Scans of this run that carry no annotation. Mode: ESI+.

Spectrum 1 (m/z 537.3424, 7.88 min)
504.595 (845)
482.372 (999)
473.000 (999)
470.491 (768)
464.391 (820)
416.964 (768)
404.689 (871)
395.484 (922)
268.870 (794)
239.230 (768)

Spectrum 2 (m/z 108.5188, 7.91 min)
103.954 (235)
96.011 (901)
87.004 (999)
86.011 (519)
78.002 (529)
76.935 (215)

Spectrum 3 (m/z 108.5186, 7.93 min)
108.517 (83)
106.522 (76)
99.515 (62)
98.513 (999)
97.516 (275)
95.513 (99)
87.005 (251)
86.509 (69)

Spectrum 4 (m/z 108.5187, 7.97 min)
98.018 (999)
97.029 (415)
96.013 (528)
94.015 (792)
87.005 (659)
78.000 (490)
77.002 (584)

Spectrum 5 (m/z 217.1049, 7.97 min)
217.108 (999)
202.867 (107)
176.978 (146)
176.950 (99)
171.949 (107)
161.972 (133)
151.941 (300)
149.011 (141)
133.931 (107)
82.074 (137)

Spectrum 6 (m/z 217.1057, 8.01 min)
217.105 (999)
210.927 (157)
177.005 (142)
176.974 (157)
165.902 (162)
152.945 (181)
151.939 (166)
149.986 (166)
133.932 (348)
131.002 (250)

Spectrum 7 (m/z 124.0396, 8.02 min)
124.041 (999)
121.043 (72)
116.973 (101)
114.969 (98)
84.962 (91)

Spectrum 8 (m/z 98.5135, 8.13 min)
96.011 (532)
87.007 (999)

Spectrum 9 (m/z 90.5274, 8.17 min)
88.023 (299)
88.008 (140)
87.006 (999)
79.018 (49)
75.013 (79)

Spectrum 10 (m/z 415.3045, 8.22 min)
415.305 (999)
413.269 (109)
395.960 (112)
376.199 (96)
372.260 (100)
362.252 (129)
337.170 (109)
319.316 (96)
226.941 (116)
193.983 (100)

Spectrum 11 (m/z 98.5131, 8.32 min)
97.010 (999)
96.010 (379)
88.004 (192)
87.004 (602)

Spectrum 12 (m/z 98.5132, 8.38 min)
97.010 (482)
96.011 (594)
95.013 (370)
90.003 (293)
87.006 (999)
82.998 (207)
78.001 (190)

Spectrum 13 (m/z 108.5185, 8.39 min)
97.015 (160)
96.012 (262)
95.011 (95)
87.099 (204)
87.006 (999)
86.008 (248)
82.998 (146)

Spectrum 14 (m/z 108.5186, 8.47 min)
98.013 (136)
97.009 (159)
87.005 (999)
86.006 (307)
78.002 (704)

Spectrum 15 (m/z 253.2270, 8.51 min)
253.229 (999)
242.946 (90)
231.213 (80)
229.959 (104)
216.920 (94)
211.893 (73)
207.003 (108)
189.973 (84)
171.968 (84)
125.004 (97)

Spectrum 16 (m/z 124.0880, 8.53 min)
124.088 (999)
115.960 (207)
113.965 (89)
101.029 (148)
100.028 (76)
84.963 (85)
84.942 (110)

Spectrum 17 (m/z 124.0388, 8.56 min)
124.041 (999)
117.961 (93)
116.963 (87)
115.963 (157)
113.963 (84)
109.948 (84)
99.949 (99)

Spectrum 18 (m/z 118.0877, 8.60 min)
118.086 (999)
115.967 (160)
113.942 (140)
103.970 (70)
97.014 (115)
91.056 (95)

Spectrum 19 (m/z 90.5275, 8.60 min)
88.006 (240)
87.006 (999)
79.019 (102)
78.004 (151)

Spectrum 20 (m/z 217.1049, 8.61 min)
217.106 (999)
212.889 (58)
194.985 (84)
188.915 (66)
167.025 (87)
156.889 (135)
142.953 (84)
137.984 (135)
133.930 (219)
131.078 (117)

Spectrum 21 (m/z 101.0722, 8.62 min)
101.072 (999)
98.019 (822)
97.029 (430)
89.003 (885)
88.023 (152)
87.978 (139)
79.997 (316)
79.020 (734)

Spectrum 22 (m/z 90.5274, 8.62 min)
88.007 (262)
87.006 (999)
79.021 (108)
76.935 (81)

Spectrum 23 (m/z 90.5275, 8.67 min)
88.024 (87)
88.006 (87)
87.083 (76)
87.005 (999)
79.003 (87)
78.001 (144)

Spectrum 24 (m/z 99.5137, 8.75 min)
98.010 (260)
97.015 (457)
96.012 (908)
88.003 (598)
87.005 (999)

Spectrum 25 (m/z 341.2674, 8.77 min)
341.270 (999)
276.953 (72)
275.981 (76)
266.939 (95)
241.930 (79)
204.933 (74)
199.033 (91)
192.867 (76)
172.904 (76)
103.089 (105)

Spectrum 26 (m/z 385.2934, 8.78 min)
385.292 (999)
383.329 (101)
383.220 (111)
365.298 (101)
319.210 (105)
289.007 (98)
265.826 (118)
254.822 (115)
244.814 (101)
241.113 (115)

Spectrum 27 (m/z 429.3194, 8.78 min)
429.319 (999)
416.025 (73)
405.350 (82)
385.867 (84)
383.265 (70)
371.711 (73)
336.103 (70)
334.920 (75)
184.891 (77)
171.139 (68)

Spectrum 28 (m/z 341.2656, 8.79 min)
341.268 (999)
303.948 (111)
292.971 (146)
266.954 (111)
254.163 (170)
239.010 (118)
225.892 (130)
184.080 (158)
156.891 (118)
103.088 (257)

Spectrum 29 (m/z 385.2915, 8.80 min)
385.294 (999)
364.965 (135)
326.182 (122)
325.287 (140)
302.822 (122)
296.924 (118)
268.831 (109)
259.128 (131)
250.974 (109)
158.021 (131)

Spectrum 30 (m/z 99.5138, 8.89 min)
97.063 (167)
97.012 (999)
93.004 (130)
88.023 (130)
88.006 (519)
87.008 (448)
79.000 (259)
78.001 (130)

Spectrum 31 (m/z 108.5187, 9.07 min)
108.522 (174)
100.508 (117)
98.513 (999)
98.014 (155)
97.512 (114)
97.008 (98)
87.005 (151)

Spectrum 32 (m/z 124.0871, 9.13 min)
124.088 (999)
84.960 (48)

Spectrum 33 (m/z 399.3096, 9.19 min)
399.308 (999)
392.072 (57)
390.770 (77)
389.272 (84)
380.279 (69)
256.001 (90)
248.998 (63)
206.975 (55)
184.074 (122)
164.997 (77)

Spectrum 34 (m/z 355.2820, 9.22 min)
355.279 (999)
331.215 (115)
329.876 (111)
292.946 (103)
290.884 (123)
264.267 (155)
213.119 (107)
206.033 (107)
141.093 (111)
75.029 (174)

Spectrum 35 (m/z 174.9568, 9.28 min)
174.959 (205)
173.077 (147)
168.954 (155)
158.963 (190)
155.978 (133)
153.937 (309)
151.941 (899)
140.003 (169)
133.970 (248)
133.930 (999)

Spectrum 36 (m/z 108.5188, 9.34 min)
98.514 (999)
97.515 (84)
96.517 (75)
96.010 (61)
87.006 (269)

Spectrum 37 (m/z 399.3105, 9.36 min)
399.313 (999)
390.254 (120)
389.269 (195)
380.255 (195)
379.755 (177)
379.252 (131)
362.260 (131)
354.834 (120)
348.864 (117)
311.270 (128)

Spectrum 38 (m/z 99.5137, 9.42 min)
98.010 (504)
88.006 (999)
87.005 (841)
86.928 (366)

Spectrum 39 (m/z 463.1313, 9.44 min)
371.107 (262)
355.043 (237)
299.061 (999)
297.084 (300)
281.053 (208)
225.043 (861)
223.063 (866)
209.007 (204)
208.034 (270)
207.033 (654)

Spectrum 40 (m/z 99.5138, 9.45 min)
98.001 (948)
97.011 (679)
96.011 (768)
95.944 (154)
88.006 (999)
87.010 (781)
78.001 (423)

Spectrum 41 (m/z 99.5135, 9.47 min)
97.011 (999)
96.972 (197)
88.006 (689)
87.007 (288)
83.049 (257)
78.000 (325)

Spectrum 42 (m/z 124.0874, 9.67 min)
124.089 (999)
116.975 (43)
115.964 (52)

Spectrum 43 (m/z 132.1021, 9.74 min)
132.104 (794)
130.062 (75)
120.011 (83)
111.022 (263)
109.021 (104)
100.013 (83)
96.946 (83)
91.016 (68)
90.905 (83)
86.098 (999)

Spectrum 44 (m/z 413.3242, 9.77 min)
413.326 (999)
410.981 (110)
388.375 (117)
371.282 (172)
350.720 (114)
330.992 (110)
319.199 (121)
203.054 (138)
195.938 (117)
161.009 (107)

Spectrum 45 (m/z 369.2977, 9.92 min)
369.296 (999)
363.242 (98)
355.873 (102)
331.273 (128)
321.826 (177)
303.851 (121)
294.186 (124)
242.922 (98)
115.961 (108)
90.978 (111)

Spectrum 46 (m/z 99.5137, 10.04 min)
98.009 (304)
97.009 (869)
96.012 (348)
88.025 (358)
88.007 (999)
79.998 (337)

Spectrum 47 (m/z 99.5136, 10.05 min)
98.008 (223)
97.010 (999)
88.007 (554)
83.999 (175)

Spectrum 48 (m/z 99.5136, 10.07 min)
97.012 (833)
96.014 (454)
88.023 (348)
88.007 (999)
78.001 (454)
74.939 (348)

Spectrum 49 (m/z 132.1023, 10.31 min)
132.104 (999)
120.024 (150)
112.016 (91)
111.021 (224)
109.022 (159)
97.013 (88)
89.006 (102)
88.006 (99)
87.102 (93)
86.099 (951)

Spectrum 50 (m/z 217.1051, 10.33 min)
217.105 (999)
194.983 (123)
192.965 (78)
175.106 (110)
174.900 (91)
171.075 (84)
151.940 (198)
135.930 (146)
133.933 (328)
80.952 (71)

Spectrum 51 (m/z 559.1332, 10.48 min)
559.133 (999)
521.129 (80)
459.746 (67)
373.103 (195)
371.104 (59)
357.067 (75)
301.062 (64)
228.043 (55)
225.064 (72)
223.065 (101)

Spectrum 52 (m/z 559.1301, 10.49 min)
559.132 (999)
375.093 (29)
374.093 (40)
373.095 (121)
372.104 (32)
371.100 (54)
357.074 (32)
355.070 (31)
225.057 (42)
223.062 (57)

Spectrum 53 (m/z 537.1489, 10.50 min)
373.101 (275)
372.100 (449)
371.100 (999)
356.079 (230)
355.072 (663)
299.062 (611)
278.977 (198)
225.039 (251)
207.035 (206)
185.109 (194)

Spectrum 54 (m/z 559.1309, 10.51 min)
559.132 (999)
521.135 (41)
374.104 (81)
373.099 (88)
372.103 (58)
371.102 (59)
356.093 (33)
227.043 (42)
225.058 (90)
223.064 (44)

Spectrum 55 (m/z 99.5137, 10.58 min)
97.009 (999)
88.006 (858)

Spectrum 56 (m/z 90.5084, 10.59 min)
90.508 (104)
88.505 (98)
88.006 (999)
84.000 (84)
79.504 (135)

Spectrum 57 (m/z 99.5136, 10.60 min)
98.004 (142)
97.010 (999)
89.005 (80)
88.007 (456)
78.004 (135)

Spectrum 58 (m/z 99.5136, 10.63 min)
98.009 (336)
97.010 (999)
88.005 (941)
79.000 (711)

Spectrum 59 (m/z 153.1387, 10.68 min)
153.141 (999)
135.092 (111)
133.929 (89)
132.080 (67)
131.879 (115)
116.974 (107)
112.042 (85)

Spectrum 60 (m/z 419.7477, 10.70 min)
396.957 (829)
361.168 (893)
282.986 (723)
219.122 (744)
211.001 (935)
184.074 (744)
181.027 (978)
176.984 (765)
163.018 (999)
116.082 (765)

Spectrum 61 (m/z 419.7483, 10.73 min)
361.167 (671)
229.035 (710)
225.019 (445)
191.023 (273)
188.997 (273)
185.011 (539)
184.073 (999)
181.024 (421)
159.011 (437)
108.051 (320)

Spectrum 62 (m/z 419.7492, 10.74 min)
361.168 (999)
316.661 (308)
265.079 (300)
249.046 (350)
233.964 (316)
187.006 (366)
184.074 (708)
181.027 (341)
164.023 (549)
90.982 (475)

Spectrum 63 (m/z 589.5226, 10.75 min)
589.523 (999)
587.549 (103)
571.507 (154)
489.446 (109)
411.270 (80)
309.266 (89)
294.795 (86)
230.055 (86)
227.940 (98)
81.071 (98)

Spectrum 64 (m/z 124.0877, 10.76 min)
124.089 (999)
116.973 (98)
115.965 (105)
113.019 (34)
101.951 (33)
83.062 (40)
78.036 (28)

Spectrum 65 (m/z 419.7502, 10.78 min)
419.755 (731)
393.173 (317)
362.158 (374)
361.166 (560)
340.175 (357)
244.845 (341)
184.075 (999)
181.024 (349)
140.982 (357)
86.097 (463)

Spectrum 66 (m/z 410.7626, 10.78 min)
410.767 (308)
361.197 (166)
351.189 (174)
343.198 (999)
240.032 (126)
225.115 (130)
184.072 (154)
163.020 (130)
143.015 (126)
86.095 (190)

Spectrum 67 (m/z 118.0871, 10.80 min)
118.087 (999)
76.932 (40)

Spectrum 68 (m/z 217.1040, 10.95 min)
217.106 (999)
176.949 (84)
175.914 (64)
169.947 (119)
154.939 (76)
153.937 (175)
135.072 (135)
134.966 (96)
133.931 (255)
90.975 (84)

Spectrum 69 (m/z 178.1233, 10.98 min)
178.125 (999)
151.105 (93)
137.921 (141)
135.925 (76)
131.000 (117)
119.052 (100)

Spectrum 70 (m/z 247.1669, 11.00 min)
212.881 (65)
207.145 (88)
204.144 (172)
200.034 (88)
189.121 (92)
162.911 (69)
148.084 (92)
125.093 (195)
124.088 (999)
99.858 (164)

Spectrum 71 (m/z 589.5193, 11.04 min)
589.514 (999)
587.553 (134)
587.501 (120)
587.415 (158)
571.504 (146)
421.264 (100)
419.369 (96)
376.388 (100)
167.145 (117)
149.122 (122)

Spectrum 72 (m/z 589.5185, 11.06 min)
589.520 (999)
587.504 (117)
587.410 (117)
571.518 (180)
543.482 (138)
543.434 (132)
475.876 (96)
449.417 (135)
385.857 (102)
334.240 (123)

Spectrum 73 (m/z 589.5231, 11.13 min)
587.550 (999)
587.507 (802)
587.416 (605)
571.517 (500)
461.444 (526)
353.410 (552)
334.248 (933)
321.211 (460)
177.126 (500)
163.152 (473)

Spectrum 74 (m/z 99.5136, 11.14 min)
97.012 (999)
94.001 (180)
90.939 (146)
88.001 (153)
87.006 (180)

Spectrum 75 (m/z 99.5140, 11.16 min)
99.514 (999)
97.008 (270)
92.953 (99)
91.506 (122)
90.509 (105)
88.510 (144)
88.007 (420)

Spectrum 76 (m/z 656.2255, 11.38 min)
656.229 (999)
654.498 (227)
654.419 (585)
652.463 (219)
593.184 (260)
487.713 (236)
469.710 (211)
371.104 (504)
355.078 (333)
157.007 (244)

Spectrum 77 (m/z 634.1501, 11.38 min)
634.149 (999)
374.103 (88)
373.102 (110)
372.102 (51)
357.066 (71)
356.065 (82)
301.066 (73)
299.072 (62)
287.008 (48)
225.043 (60)

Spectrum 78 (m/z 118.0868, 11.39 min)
118.087 (999)
75.949 (55)

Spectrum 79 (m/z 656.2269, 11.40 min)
656.224 (999)
654.427 (439)
482.737 (177)
467.768 (201)
431.240 (177)
372.102 (201)
360.348 (213)
281.243 (165)
221.016 (238)
181.124 (195)

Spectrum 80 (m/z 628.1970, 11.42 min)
445.118 (274)
372.104 (460)
371.102 (999)
356.074 (342)
355.071 (819)
299.067 (436)
285.008 (319)
266.999 (298)
225.047 (279)
223.063 (699)

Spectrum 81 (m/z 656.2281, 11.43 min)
654.426 (916)
653.507 (749)
618.597 (999)
507.455 (888)
490.229 (916)
366.157 (999)
348.270 (888)
322.213 (971)
261.173 (749)
139.072 (749)

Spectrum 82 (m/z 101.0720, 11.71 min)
101.072 (999)
75.939 (71)

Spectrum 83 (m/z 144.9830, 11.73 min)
144.985 (527)
131.968 (107)
121.967 (999)
116.975 (75)
104.047 (213)

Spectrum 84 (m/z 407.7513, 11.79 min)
357.194 (185)
339.161 (410)
337.168 (999)
335.173 (270)
299.156 (180)
238.127 (165)
199.032 (155)
184.075 (844)
177.001 (180)
86.096 (205)

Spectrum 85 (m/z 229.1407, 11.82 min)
229.141 (999)
211.123 (64)
211.097 (69)
182.084 (76)
173.054 (59)
145.954 (59)
144.099 (64)
124.088 (69)
119.976 (54)
83.046 (66)

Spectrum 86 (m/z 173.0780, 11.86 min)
173.080 (999)
169.946 (54)
163.975 (176)
157.079 (132)
153.959 (113)
148.947 (132)
137.962 (157)
116.104 (113)
87.044 (122)

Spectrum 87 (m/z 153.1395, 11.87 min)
153.140 (999)
134.944 (61)
133.931 (64)
125.904 (75)
107.085 (61)

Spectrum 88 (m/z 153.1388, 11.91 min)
153.140 (999)
142.955 (81)
136.074 (57)
134.100 (78)
110.079 (71)

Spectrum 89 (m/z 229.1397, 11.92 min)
229.141 (999)
209.132 (77)
189.108 (84)
184.884 (147)
163.964 (151)
147.955 (119)
142.988 (98)
142.954 (102)
133.078 (74)
131.932 (81)

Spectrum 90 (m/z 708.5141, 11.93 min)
708.514 (999)
664.460 (285)
663.454 (533)
608.393 (167)
607.392 (471)
551.328 (394)
495.267 (487)
439.205 (249)
383.141 (142)
184.073 (306)

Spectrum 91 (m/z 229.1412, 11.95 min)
229.141 (999)
189.118 (84)
187.056 (87)
181.972 (225)
172.087 (76)
159.093 (84)
148.082 (80)
146.071 (127)
142.990 (102)
121.971 (73)

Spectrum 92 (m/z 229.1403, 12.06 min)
229.143 (999)
189.115 (100)
186.980 (139)
184.887 (175)
181.973 (103)
164.961 (115)
162.997 (107)
155.975 (96)
148.094 (96)
113.054 (96)

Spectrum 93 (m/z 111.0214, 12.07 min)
109.016 (409)
109.000 (169)
106.016 (180)
101.084 (78)
98.002 (132)
97.011 (999)
93.002 (169)
91.009 (337)
88.008 (397)
79.000 (578)

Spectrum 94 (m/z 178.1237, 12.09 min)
178.125 (999)
162.093 (97)
160.097 (79)
155.935 (108)
135.925 (204)
134.075 (79)
120.052 (74)
119.050 (255)
96.080 (97)

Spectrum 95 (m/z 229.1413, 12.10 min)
229.138 (999)
212.202 (104)
195.992 (69)
190.106 (78)
187.060 (69)
184.888 (132)
163.960 (81)
141.983 (83)
129.974 (101)
118.968 (112)

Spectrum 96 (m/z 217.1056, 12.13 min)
217.109 (999)
207.020 (82)
194.954 (86)
177.119 (86)
153.937 (146)
151.940 (75)
137.065 (82)
133.929 (271)
130.004 (103)
80.949 (114)

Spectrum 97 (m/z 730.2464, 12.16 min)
730.245 (98)
728.478 (109)
727.979 (171)
727.478 (226)
686.439 (66)
685.442 (56)
363.289 (52)
184.073 (999)

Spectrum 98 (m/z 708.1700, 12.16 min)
708.173 (999)
706.534 (94)
706.485 (142)
706.151 (220)
607.405 (136)
373.102 (131)
371.109 (104)
301.058 (183)
300.077 (92)
184.074 (418)

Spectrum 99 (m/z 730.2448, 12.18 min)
730.241 (71)
728.475 (128)
727.977 (247)
727.473 (277)
685.433 (50)
363.296 (40)
184.074 (999)

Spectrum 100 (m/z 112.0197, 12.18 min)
109.016 (286)
101.012 (141)
100.007 (308)
99.009 (145)
98.009 (321)
97.010 (999)
89.003 (484)
88.004 (744)
84.995 (114)
79.000 (264)

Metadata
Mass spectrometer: maXis
Study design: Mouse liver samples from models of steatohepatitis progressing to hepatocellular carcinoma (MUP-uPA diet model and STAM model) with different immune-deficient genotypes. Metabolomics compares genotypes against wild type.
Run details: run type: blank
Dataset: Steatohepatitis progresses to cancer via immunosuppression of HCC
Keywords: HCC, NAFLD, NASH
